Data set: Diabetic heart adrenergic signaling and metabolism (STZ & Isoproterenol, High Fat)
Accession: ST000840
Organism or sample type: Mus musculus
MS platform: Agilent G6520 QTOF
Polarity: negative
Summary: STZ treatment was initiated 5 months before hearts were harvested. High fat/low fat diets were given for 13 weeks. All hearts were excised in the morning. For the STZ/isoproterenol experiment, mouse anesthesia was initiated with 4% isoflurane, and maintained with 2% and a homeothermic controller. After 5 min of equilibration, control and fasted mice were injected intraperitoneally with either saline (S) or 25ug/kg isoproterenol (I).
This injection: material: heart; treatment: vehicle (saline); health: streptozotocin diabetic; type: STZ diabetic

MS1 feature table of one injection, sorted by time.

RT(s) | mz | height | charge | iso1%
227 | 589.451 | 1.0e3 | - | -
227 | 389.202 | 1.0e3 | - | -
228 | 395.209 | 2.2e3 | - | -
228 | 861.524 | 1.9e3 | - | -
228 | 960.619 | 1.2e3 | - | -
228 | 540.270 | 1.1e3 | - | -
228 | 873.560 | 8.1e2 | - | -
229 | 135.112 | 3.9e3 | - | -
229 | 677.435 | 3.7e3 | 1 | 52
229 | 175.142 | 3.3e3 | - | -
229 | 219.131 | 2.3e3 | - | -
229 | 619.464 | 1.8e3 | - | -
229 | 986.570 | 1.6e3 | 1 | 49
229 | 161.127 | 1.3e3 | - | -
229 | 147.112 | 1.3e3 | - | -
229 | 163.068 | 1.0e3 | - | -
229 | 107.082 | 8.6e2 | - | -
230 | 387.188 | 4.2e3 | - | -
230 | 874.539 | 3.2e3 | - | -
230 | 679.449 | 2.6e3 | 1 | 51
230 | 922.466 | 2.5e3 | 1 | 56
230 | 249.176 | 2.2e3 | - | -
230 | 349.205 | 2.1e3 | - | -
230 | 401.153 | 1.4e3 | - | -
230 | 735.386 | 1.1e3 | - | -
231 | 743.447 | 2.0e3 | - | -
231 | 828.523 | 1.8e3 | - | -
231 | 167.101 | 1.0e3 | - | -
231 | 93.067 | 8.8e2 | - | -
232 | 177.156 | 1.9e3 | - | -
232 | 121.097 | 1.6e3 | - | -
232 | 153.086 | 1.3e3 | - | -
232 | 796.511 | 1.2e3 | - | -
232 | 368.221 | 1.1e3 | - | -
232 | 403.162 | 1.1e3 | - | -
232 | 681.466 | 9.8e2 | - | -
232 | 846.545 | 8.2e2 | - | -
232 | 1164.821 | 8.1e2 | - | -
233 | 860.521 | 3.2e3 | - | -
233 | 326.204 | 3.0e3 | - | -
